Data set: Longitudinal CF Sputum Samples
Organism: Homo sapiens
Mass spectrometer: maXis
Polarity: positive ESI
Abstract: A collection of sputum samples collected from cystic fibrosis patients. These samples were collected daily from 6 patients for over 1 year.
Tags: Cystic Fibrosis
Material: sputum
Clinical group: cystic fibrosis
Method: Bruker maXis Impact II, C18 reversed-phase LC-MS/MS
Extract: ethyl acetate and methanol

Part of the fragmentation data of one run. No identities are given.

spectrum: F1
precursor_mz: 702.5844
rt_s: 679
# mass,height
124.9989,2
153.1005,1
184.0736,100
184.1454,2
185.0781,3
228.2170,1
256.2602,3
264.2691,5
265.2437,2
266.2849,5
279.2733,3
284.2911,11
293.1275,1
302.3101,7
303.3161,4
337.2717,4
339.2875,5
340.2881,2
364.2606,4
504.5077,4
522.5272,28
523.5262,13
540.5385,7
541.5424,3
542.5357,2
562.5323,2
699.5162,10
700.5197,3

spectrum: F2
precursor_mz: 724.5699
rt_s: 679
# mass,height
86.1002,4
146.9808,6
155.1767,3
164.0068,5
184.0740,44
213.1308,3
251.0968,3
279.2768,4
305.2842,5
337.2766,5
339.2921,3
387.3158,3
407.3372,3
520.5221,3
523.4786,7
540.4755,10
541.4797,5
542.4823,9
543.4863,3
585.5369,3
606.5279,3
664.4684,3
665.4636,4
666.4855,9
720.5745,3
721.5508,3
722.5483,4
724.5709,100

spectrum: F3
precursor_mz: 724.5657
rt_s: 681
# mass,height
86.0977,4
120.9696,6
146.9818,21
184.0734,89
185.0795,17
186.0766,6
247.2395,4
307.2914,6
337.2721,16
339.2923,5
353.2422,6
523.4739,11
540.4728,20
541.4838,5
542.4819,8
544.5106,5
545.4575,9
562.5117,4
612.4255,4
664.4561,9
665.4667,6
666.4806,12
669.4531,6
681.4885,6
682.4922,5
721.5956,9
722.5643,6
724.5709,100

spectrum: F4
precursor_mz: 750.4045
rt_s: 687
# mass,height
121.1017,2
164.0083,3
184.0730,53
185.0775,9
294.3124,2
307.2985,4
361.2743,9
362.2766,2
385.2667,2
389.3049,8
392.2886,3
439.2383,2
441.2358,2
605.5446,2
606.5591,2
607.5006,2
611.5427,6
612.5336,2
693.3384,2
707.5013,4
709.3796,100
709.5246,7
709.6935,2
710.3843,50
711.3820,47
712.3839,19
746.5981,2
747.6032,3

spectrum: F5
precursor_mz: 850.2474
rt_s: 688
# mass,height
184.0718,57
195.0884,8
223.0655,19
225.0454,9
281.0482,13
285.0186,9
286.0088,10
297.0822,24
299.0660,39
301.0613,11
341.0109,19
355.0697,100
356.0685,23
357.0698,12
358.0623,8
359.0270,32
360.0387,9
361.0262,7
371.1018,37
372.1009,38
415.0300,11
416.0414,7
417.0258,8
429.0868,33
430.0903,22
445.1055,12
446.1480,8
847.6303,10

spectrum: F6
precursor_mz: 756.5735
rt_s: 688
# mass,height
146.9806,23
184.0716,85
185.0770,8
307.3040,9
337.2808,16
339.2878,9
361.2752,9
549.4951,11
550.4821,7
551.4925,9
552.5039,7
571.5084,6
573.4969,7
590.5524,10
611.5266,6
695.4775,7
697.4778,7
698.4688,6
698.5033,9
699.4850,8
709.5158,7
710.5136,10
711.3747,32
711.5212,7
712.3796,100
713.3870,15
753.5669,9
754.5334,12

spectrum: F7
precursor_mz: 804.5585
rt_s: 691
# mass,height
145.9959,6
146.9839,11
164.0066,21
184.0731,100
184.7910,6
186.0784,7
265.2476,8
361.3542,6
371.2422,6
445.3568,7
525.3775,8
599.5030,10
600.5172,6
625.5206,14
646.5587,7
649.4995,7
743.4509,6
744.4644,6
745.4733,18
749.5110,15
749.6104,7
750.5150,9
757.5151,6
760.6288,8
791.6403,8
801.5404,8
801.5822,6
802.5750,20

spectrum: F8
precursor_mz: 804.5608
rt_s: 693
# mass,height
95.0841,7
100.1134,9
146.1206,9
146.9814,14
164.9925,8
184.0737,100
185.0746,16
187.0030,8
362.2720,10
365.1831,10
444.3255,14
495.1886,9
621.4755,12
622.4865,15
625.5094,22
663.5731,9
664.9325,9
729.5248,8
736.5674,11
745.4430,8
745.4784,8
757.5262,8
760.5490,7
761.5499,13
800.5541,9
801.6678,10
802.5609,14
802.6035,9

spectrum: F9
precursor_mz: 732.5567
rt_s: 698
# mass,height
86.0958,3
95.0910,3
124.9982,3
135.1143,5
146.9787,5
184.0731,100
289.2990,3
291.1393,4
296.3219,3
307.2930,3
313.2823,3
338.2758,6
339.2889,22
340.2938,6
341.3196,2
366.3287,3
371.2585,3
390.2835,5
392.2982,4
393.3108,6
531.5194,2
589.5410,3
590.5654,3
669.4504,2
670.4509,4
732.5525,11

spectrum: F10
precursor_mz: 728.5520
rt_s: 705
# mass,height
107.0869,6
111.1157,6
147.9825,6
161.0985,8
184.0729,100
212.2101,6
225.2150,9
265.2515,8
307.2955,9
307.3489,7
308.3017,15
337.2661,21
339.2911,87
340.2986,6
361.2698,8
363.2919,7
365.2911,6
379.3478,6
390.2800,8
392.2891,25
472.3052,6
523.4666,9
545.4427,10
547.4594,7
585.5176,7
587.5401,14
589.5548,9
669.4509,7

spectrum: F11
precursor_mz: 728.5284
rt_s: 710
# mass,height
139.1156,5
146.9834,22
164.9924,5
184.0737,100
237.1896,5
307.3019,6
319.2944,5
321.2359,5
337.2710,24
338.2811,15
339.2900,67
340.2952,14
392.2879,14
415.2405,6
464.3423,5
523.4771,14
542.5034,10
545.4532,24
586.4821,7
587.5471,10
589.5604,10
590.5503,6
659.0085,5
669.4463,23
670.4677,6
725.5427,11
726.5504,8
728.5193,20

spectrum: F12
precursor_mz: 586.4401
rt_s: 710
# mass,height
99.0442,8
121.0569,8
122.0949,7
123.0823,7
181.0778,6
221.0753,7
223.0940,7
306.1347,6
324.2226,9
325.1760,6
340.1270,9
341.1548,7
352.1870,6
361.2603,7
363.1823,16
418.2505,94
420.2710,7
474.3120,100
474.4555,8
475.3117,44
489.3225,5
490.4241,9
517.3472,6
530.3762,57
531.3788,26
583.4688,6
586.4476,15

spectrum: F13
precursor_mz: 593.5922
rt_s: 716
# mass,height
125.0940,6
149.0165,8
168.1044,10
237.1073,5
247.2062,9
253.1360,6
253.1725,5
293.1368,6
295.1494,13
297.0888,8
297.3097,6
309.3223,15
310.3097,100
310.7586,6
311.0976,6
311.3130,15
311.3448,8
313.1442,6
327.3348,16
328.3265,5
340.3137,9
349.2209,11
361.2298,9
401.1526,8
468.2701,7
477.2585,8
591.2909,6

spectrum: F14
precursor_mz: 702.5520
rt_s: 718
# mass,height
123.0405,1
125.0016,2
177.1649,1
184.0723,100
185.0764,10
186.0761,2
199.2338,1
257.1733,1
263.2650,1
279.2687,2
280.2710,2
281.1294,2
296.1559,2
297.0771,1
335.2126,2
337.2705,7
339.2884,10
340.2882,1
341.2875,1
355.0667,2
364.2577,2
364.2960,1
365.2509,1
373.2621,1
411.2067,1
492.4808,1
563.5259,2
637.4623,1

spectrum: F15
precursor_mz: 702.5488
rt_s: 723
# mass,height
123.1184,1
125.0002,3
135.1140,1
184.0727,100
184.1088,2
185.0779,6
191.1458,2
228.1432,2
246.1554,2
279.2730,3
299.0594,2
333.2017,3
337.2748,5
339.2858,9
340.2852,2
341.3007,2
356.0717,1
364.2611,2
399.9505,2
429.3946,1
462.2906,1
502.5092,2
563.5342,3
585.5011,2
640.4606,2
645.3677,28
646.3698,14
647.3759,2

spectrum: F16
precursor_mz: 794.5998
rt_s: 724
# mass,height
121.1026,7
146.9824,24
184.0727,100
186.0776,13
195.0089,11
339.2945,9
492.3362,8
518.3265,7
587.5356,17
588.5643,10
589.5687,9
609.5283,12
610.5645,9
611.5364,11
656.5614,8
727.5552,7
728.5048,16
731.5220,9
733.5112,21
734.5114,18
735.5282,50
735.6259,7
736.5261,17
736.5901,10
791.5294,10
792.4884,22
792.5783,53
794.5972,54

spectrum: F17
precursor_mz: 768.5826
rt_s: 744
# mass,height
125.0005,2
127.1465,2
137.1299,2
146.9808,9
164.0062,6
184.0723,100
185.0801,4
239.2389,3
247.2188,2
341.2991,2
376.1763,2
563.5546,4
564.5346,4
583.5089,3
585.5089,2
605.5626,2
625.5215,4
627.5322,3
630.5650,4
707.5046,9
708.4897,6
709.5095,26
710.5187,4
711.5206,4
722.5085,3
725.5023,3
766.5792,9
768.5915,21

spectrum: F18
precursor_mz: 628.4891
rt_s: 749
# mass,height
123.0826,4
128.0767,3
142.9504,4
149.0147,3
197.1557,3
205.1644,4
219.1016,4
225.0394,3
264.2627,4
300.3154,3
313.2579,3
329.2627,3
336.1874,3
353.1943,2
369.1878,3
371.1044,3
426.2132,2
444.3933,3
465.3905,3
486.3607,3
493.2843,3
560.5028,100
561.5024,32
562.5081,11
585.5312,3
625.4924,4
628.4803,4

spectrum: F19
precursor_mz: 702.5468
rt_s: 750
# mass,height
83.0493,5
86.1001,3
97.0679,5
107.0862,3
125.0008,3
150.1438,4
163.1463,3
164.0094,4
184.0732,100
185.0765,5
216.1462,4
261.2535,3
308.2953,4
335.2197,11
336.2122,3
337.2748,6
339.2884,26
340.2941,5
364.2662,9
369.3553,3
383.3080,3
385.1885,3
518.5053,3
561.5222,4
563.5354,3
565.5223,3
700.5143,3
702.5527,5

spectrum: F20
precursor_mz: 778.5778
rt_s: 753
# mass,height
125.1298,10
146.9830,53
164.9918,8
184.0755,100
337.2849,19
351.1728,11
355.0650,8
368.2672,12
386.2679,8
387.2817,7
390.3111,9
392.3039,8
575.5097,30
576.5057,15
577.5193,11
597.4844,52
598.4836,7
599.5033,33
600.4963,8
636.5579,13
721.4725,31
721.5143,27
722.4819,14
723.4924,35
733.5090,15
736.5222,9
775.5433,17
776.5623,22

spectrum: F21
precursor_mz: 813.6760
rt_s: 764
# mass,height
86.0970,4
123.1179,3
124.9970,6
146.9799,21
149.1274,4
164.9964,3
184.0730,100
185.0790,4
207.9958,3
264.2615,3
339.2861,4
465.2950,3
605.5333,3
605.5593,3
626.5285,4
627.5212,6
628.5394,7
631.6295,3
702.5398,3
746.5356,3
751.5249,8
752.5196,4
756.5469,10
766.5612,3
809.5950,3
810.5871,16
811.6107,11
811.6529,8

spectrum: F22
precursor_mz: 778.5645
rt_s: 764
# mass,height
109.0976,9
146.9800,100
164.0121,9
164.9898,8
184.0707,77
186.0751,9
265.2428,8
307.2935,7
339.2848,7
361.2666,13
387.2883,7
389.3031,11
465.2357,7
479.3397,8
575.5005,12
577.5070,10
597.4823,56
598.4916,34
599.4993,29
624.5104,7
721.4740,64
721.5672,9
722.4783,26
723.4927,14
733.5125,10
774.5212,9
775.5370,20
776.5476,16

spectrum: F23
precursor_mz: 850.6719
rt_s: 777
# mass,height
164.9946,5
184.0739,100
215.1797,7
239.0939,6
321.2020,5
391.3366,5
397.0481,5
449.2757,5
490.2269,5
575.4894,4
597.4979,5
599.4988,6
604.5005,6
645.6133,5
721.4954,5
723.4833,13
725.4983,5
780.5612,23
783.5765,7
784.5818,9
784.6690,5
788.5519,6
789.5670,9
790.5751,5
792.5441,7
847.5392,5
848.6668,6
849.0083,5

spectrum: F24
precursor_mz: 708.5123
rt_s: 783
# mass,height
113.1320,3
124.9951,3
149.0875,3
165.0870,3
184.0726,100
184.9671,2
185.0726,2
186.0776,4
186.2414,2
367.1705,2
439.1938,4
439.2516,3
461.2820,2
495.2665,16
496.2798,5
551.3289,32
552.3274,14
553.3419,2
563.5354,2
565.5353,3
607.3907,39
608.3972,15
608.6103,2
609.4343,2
663.4562,37
664.4612,9
686.4672,2
706.5411,2

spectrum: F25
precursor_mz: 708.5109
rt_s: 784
# mass,height
123.1182,3
155.1777,2
184.0729,100
185.0759,6
186.0813,4
265.1788,2
431.2126,2
439.1984,3
495.2668,25
496.2632,10
497.2757,3
551.3261,40
551.4066,4
552.3307,20
553.3328,4
564.5364,2
607.3926,47
607.4693,3
608.3896,17
609.3983,3
610.4099,2
663.4497,37
663.5267,5
664.4626,17
664.5502,3
665.4558,9
687.4346,3
708.5086,3

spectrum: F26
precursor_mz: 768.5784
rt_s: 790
# mass,height
101.0706,1
120.9650,3
124.9978,1
146.9833,6
164.0080,11
184.0727,100
185.0785,3
195.0042,2
563.5430,4
564.5385,2
577.5118,3
578.5164,2
605.5530,3
625.5167,2
626.5175,1
627.5358,3
628.5436,3
629.5483,7
630.5508,2
707.4990,6
708.5046,2
709.5099,14
710.5164,6
711.5188,3
725.5094,4
726.5141,2
766.5653,7
768.5870,11

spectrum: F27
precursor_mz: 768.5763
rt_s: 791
# mass,height
120.9668,2
146.9809,6
164.0070,12
175.8858,2
184.0733,100
185.0772,4
195.0060,2
563.5344,5
564.5399,2
577.5196,3
585.5206,2
605.5474,4
606.5498,1
625.5110,2
627.5330,9
628.5350,2
629.5447,5
630.5561,2
707.4980,10
708.4948,4
709.5130,18
710.5106,5
711.5225,3
723.4954,2
725.5090,6
726.5027,2
766.5750,8
768.5744,12

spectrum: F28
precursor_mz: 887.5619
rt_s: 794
# mass,height
82.0744,4
121.1040,6
161.1327,7
177.1691,4
184.0724,57
203.1757,5
226.9481,5
227.1524,4
283.0196,72
284.0249,16
287.2383,8
341.3075,20
342.3068,5
395.3069,5
513.2312,5
583.3588,5
603.5314,6
604.5390,6
605.5494,7
607.5606,4
627.5331,100
628.5374,42
629.5460,37
630.5596,10
631.5574,6
819.5051,5
885.5370,22
887.5554,10

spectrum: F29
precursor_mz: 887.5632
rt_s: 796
# mass,height
133.0994,7
184.0737,80
203.1779,14
223.1212,8
225.1487,7
267.2502,7
267.2709,12
283.0179,78
283.0744,7
285.0188,10
339.2943,8
341.3057,40
342.3051,9
395.3225,9
603.5467,10
604.5413,7
605.5438,11
606.5567,25
607.5548,8
611.5437,9
627.5377,100
628.5347,23
629.5524,27
630.5533,6
768.5864,10
884.7322,8
885.5497,18
887.5705,20

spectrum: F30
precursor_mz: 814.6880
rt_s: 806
# mass,height
150.0547,3
168.0637,4
184.0734,100
185.0742,4
197.0435,4
204.0867,6
207.9951,7
274.0903,9
292.0995,8
340.2947,3
366.1412,10
605.5525,5
627.5382,14
628.5413,6
629.5513,31
630.5477,14
630.6084,4
631.5640,14
631.6180,3
632.5841,5
657.2269,4
811.6744,3
812.4135,4
812.5401,5
812.5857,3
812.6785,9
812.9265,3
814.6920,12
